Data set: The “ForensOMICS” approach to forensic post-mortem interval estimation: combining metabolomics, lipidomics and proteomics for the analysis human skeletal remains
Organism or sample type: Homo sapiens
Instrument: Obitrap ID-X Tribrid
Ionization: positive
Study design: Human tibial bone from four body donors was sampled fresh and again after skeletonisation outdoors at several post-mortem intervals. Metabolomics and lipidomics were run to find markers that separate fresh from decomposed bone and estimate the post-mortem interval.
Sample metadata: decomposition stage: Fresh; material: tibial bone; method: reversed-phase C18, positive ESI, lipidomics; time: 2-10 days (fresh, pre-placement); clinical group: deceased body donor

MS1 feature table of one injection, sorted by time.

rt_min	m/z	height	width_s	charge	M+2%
8.13	968.1654	8.3e5	16	-	-
8.13	781.6364	8.2e5	10	-	-
8.13	665.7961	7.8e5	3	-	-
8.13	557.4448	7.7e5	36	-	-
8.13	775.9864	7.7e5	8	-	-
8.13	567.0276	7.5e5	12	-	-
8.13	819.5104	7.4e5	12	-	-
8.13	1082.8037	7.3e5	11	-	-
8.13	1010.8543	7.2e5	8	-	-
8.13	924.6413	7.1e5	17	-	-
8.13	469.3932	6.7e5	23	-	-
8.13	747.5662	6.3e5	24	-	-
8.13	672.4893	5.9e5	16	-	-
8.13	881.1161	5.6e5	5	-	-
8.14	738.5874	1.9e6	5	1	-
8.14	806.6496	1.5e6	12	1	-
8.14	539.0498	1.4e6	18	3	-
8.14	897.6783	1.2e6	17	1	-
8.14	656.5312	7.9e5	7	-	-
8.14	731.9609	7.4e5	3	-	-
8.14	805.6384	7.3e5	14	-	-
8.14	594.9467	6.1e5	21	-	-
8.15	752.5591	7.6e5	4	-	-
8.15	961.7516	5.7e5	10	-	-
8.16	832.6678	8.5e5	7	-	-
8.17	627.4361	5.7e5	13	-	-
8.18	968.7373	2.9e6	7	-	-
8.18	552.5350	1.6e6	4	1	-
8.18	924.6997	1.5e6	21	-	-
8.18	534.5244	1.0e6	4	-	-
8.18	826.6389	9.6e5	5	-	-
8.18	716.5519	8.5e5	14	-	-
8.18	942.7336	7.3e5	7	-	-
8.19	851.7131	2.7e6	29	-	-
8.19	804.6348	1.5e6	11	-	-
8.19	714.5879	1.1e6	4	-	-
8.19	1006.8277	1.1e6	20	1	-
8.19	668.9838	8.8e5	18	-	-
8.19	509.6992	8.0e5	14	-	-
8.19	868.6845	7.4e5	4	-	-
8.19	601.4707	7.4e5	24	-	-
8.19	554.3936	7.2e5	14	-	-
8.19	859.1033	6.7e5	24	-	-
8.20	715.5483	7.8e5	12	-	-
8.20	536.4035	6.7e5	8	-	-
8.21	750.5875	2.6e6	5	1	-
8.21	739.6277	2.2e6	12	1	-
8.21	607.4296	1.8e6	15	-	-
8.21	628.4994	8.9e5	30	-	-
8.21	741.5641	8.6e5	9	-	-
8.21	784.5820	6.8e5	3	1	-
8.21	834.6130	6.7e5	19	-	-
8.22	838.6741	2.4e6	8	-	-
8.22	636.7803	1.3e6	27	3	-
8.22	621.3933	1.1e6	17	2	-
8.22	612.4268	9.5e5	16	-	-
8.22	773.5892	9.4e5	3	1	-
8.22	493.6509	8.3e5	12	-	-
8.22	781.6363	8.1e5	3	-	-
8.22	980.8142	7.9e5	16	-	-
8.22	780.6710	6.8e5	7	-	-
8.23	942.7891	7.5e5	12	-	-
8.24	795.6530	3.1e6	8	-	-
8.24	823.6842	1.7e6	18	-	-
8.24	754.6166	1.6e6	7	1	-
8.24	552.3519	9.6e5	11	3	-
8.24	698.5924	7.4e5	8	-	-
8.26	753.6063	1.9e6	8	-	-
8.26	856.6851	1.8e6	5	-	-
8.26	810.5979	1.3e6	4	1	-
8.26	799.6050	1.1e6	8	1	-
8.26	959.8090	9.5e5	17	-	-
8.26	807.6368	8.5e5	4	-	-
8.27	589.5665	8.4e5	4	-	-
8.27	797.5899	7.2e5	3	-	-
8.27	596.5079	6.3e5	8	-	-
8.27	753.6433	6.2e5	10	-	-
8.27	797.9991	6.1e5	6	-	-
8.28	781.6212	1.4e6	5	-	-
8.28	840.6545	9.9e5	17	-	-
8.28	853.6523	6.2e5	6	-	-
8.29	682.5616	1.2e6	9	-	-
8.29	568.7350	7.7e5	15	-	-
8.29	597.7509	6.2e5	4	-	-
8.33	949.7159	3.0e6	28	1	-
8.33	714.5883	1.9e6	4	1	-
8.33	796.6283	1.8e6	5	1	-
8.33	875.7142	1.7e6	18	-	-
8.33	700.6085	1.5e6	4	-	-
8.33	844.6663	9.2e5	7	-	-
8.33	924.6409	8.6e5	12	-	-
8.33	757.0357	8.5e5	16	-	-
8.33	601.4705	6.8e5	7	-	-
8.33	866.5994	6.6e5	8	-	-
8.34	833.6478	2.6e6	6	1	-
8.34	762.6241	2.6e6	10	1	-
8.34	808.6304	1.9e6	8	1	-
8.34	905.6940	1.8e6	27	1	99
8.34	743.6212	1.7e6	5	-	-
8.34	815.0774	1.2e6	8	-	-
8.34	1038.7770	1.2e6	12	-	-
8.34	791.6590	1.1e6	13	-	-
8.34	814.6353	1.1e6	14	1	-
8.34	883.7431	8.1e5	6	-	-
8.34	683.5648	6.9e5	5	-	-
8.34	584.4372	6.2e5	16	-	-
8.35	733.5568	1.2e6	5	-	-
8.35	634.5405	9.1e5	5	-	-
8.35	900.6922	7.0e5	11	-	-
8.35	776.5719	6.8e5	4	-	-
8.35	942.7895	6.6e5	3	-	-
8.36	822.6436	1.3e6	7	1	-
8.36	882.7400	9.7e5	13	-	-
8.36	684.2032	9.6e5	5	1	-
8.36	733.5971	6.0e5	4	-	-
8.37	712.6082	2.3e6	6	1	-
8.37	778.6185	1.8e6	7	1	-
8.37	740.6386	1.3e6	6	-	-
8.37	745.5587	1.3e6	4	-	-
8.37	700.5574	1.1e6	21	-	-
8.37	1082.8031	8.0e5	19	-	-
8.38	829.6156	1.3e6	4	1	-
8.38	966.7225	1.0e6	9	-	-
8.39	369.3525	2.2e6	6	1	-
8.39	568.7352	6.5e5	3	-	-
8.39	363.3112	6.4e5	10	-	-
8.40	760.5778	2.3e6	5	-	-
8.40	696.5776	7.7e5	10	-	-
8.40	1155.9710	7.7e5	3	1	-
8.40	841.6154	6.1e5	4	-	-
8.41	589.4805	2.9e6	6	1	-
8.41	549.4880	2.4e6	6	1	-
8.41	708.5775	1.8e6	7	1	-
8.41	956.7866	1.6e6	7	1	-
8.41	660.5565	1.5e6	6	1	-
8.41	766.6548	1.4e6	5	1	-
8.41	771.5739	1.3e6	7	1	-
8.41	933.7153	1.0e6	8	-	-
8.41	1010.7458	6.9e5	9	-	-
8.41	914.7080	6.1e5	11	-	-
8.42	994.7534	2.8e6	6	1	-
8.42	867.7078	2.7e6	12	-	-
8.42	970.7433	2.5e6	9	-	-
8.42	868.7197	2.5e6	28	-	-
8.42	731.9605	9.5e5	15	-	-
8.42	887.7331	9.3e5	19	-	-
8.42	797.4977	8.8e5	36	-	-
8.42	976.7434	7.5e5	13	-	-
8.42	910.1238	7.0e5	17	-	-
8.42	717.6057	6.7e5	3	-	-
8.42	855.6304	5.8e5	2	-	-
8.42	621.3927	5.7e5	11	-	-
8.43	857.6876	1.4e6	7	1	-
8.43	844.6665	1.3e6	5	1	-
8.43	837.0899	9.3e5	24	-	-
8.43	982.7866	9.1e5	35	-	-
8.43	734.5961	8.6e5	14	-	-
8.43	735.0231	7.6e5	7	-	-
8.43	596.5098	6.6e5	8	-	-
8.43	367.3368	6.5e5	8	-	-
8.44	722.5935	1.1e6	12	1	-
8.44	1181.9856	9.6e5	3	1	-
8.44	716.6038	9.0e5	3	-	-
8.44	787.6020	7.4e5	4	-	-
8.44	666.1313	7.0e5	10	-	-
8.45	872.6971	9.6e5	13	-	-
8.45	638.9728	9.1e5	6	-	-
8.45	593.0883	7.8e5	5	-	-
8.45	491.8763	6.6e5	3	-	-
8.46	788.6419	1.2e6	8	1	-
8.47	700.6087	2.2e6	4	1	-
8.47	593.5143	1.6e6	3	-	-
8.47	796.6280	1.0e6	4	-	-
8.47	683.4834	9.2e5	5	-	-
8.47	639.5711	8.0e5	11	-	-
8.47	1170.8555	7.5e5	36	-	-
8.47	757.0352	6.5e5	5	-	-
8.48	827.7121	2.6e6	13	1	-
8.48	883.7007	2.0e6	31	-	-
8.48	882.6989	1.6e6	7	-	-
8.48	733.5575	1.2e6	6	-	-
8.48	728.6369	1.2e6	6	-	-
8.48	524.3748	9.2e5	5	-	-
8.48	880.6825	7.4e5	4	-	-
8.48	687.9343	6.9e5	5	-	-
8.49	519.3774	1.1e6	12	-	-
8.49	747.5698	1.1e6	13	-	-
8.49	979.7615	8.3e5	47	-	-
8.49	848.6588	7.0e5	4	-	-
8.50	900.7286	1.9e6	18	-	-
8.50	823.6471	7.1e5	7	-	-
8.50	731.5799	1.3e6	5	1	-
8.50	909.7937	7.9e5	12	-	-
8.51	793.0646	1.3e6	8	-	-
8.51	869.6459	7.1e5	3	-	-
8.52	902.7062	2.0e6	5	-	-
8.52	981.7772	1.0e6	46	-	-
8.52	773.5889	6.7e5	4	-	-
8.52	866.5995	6.1e5	3	-	-
8.53	851.6787	2.8e6	6	-	-
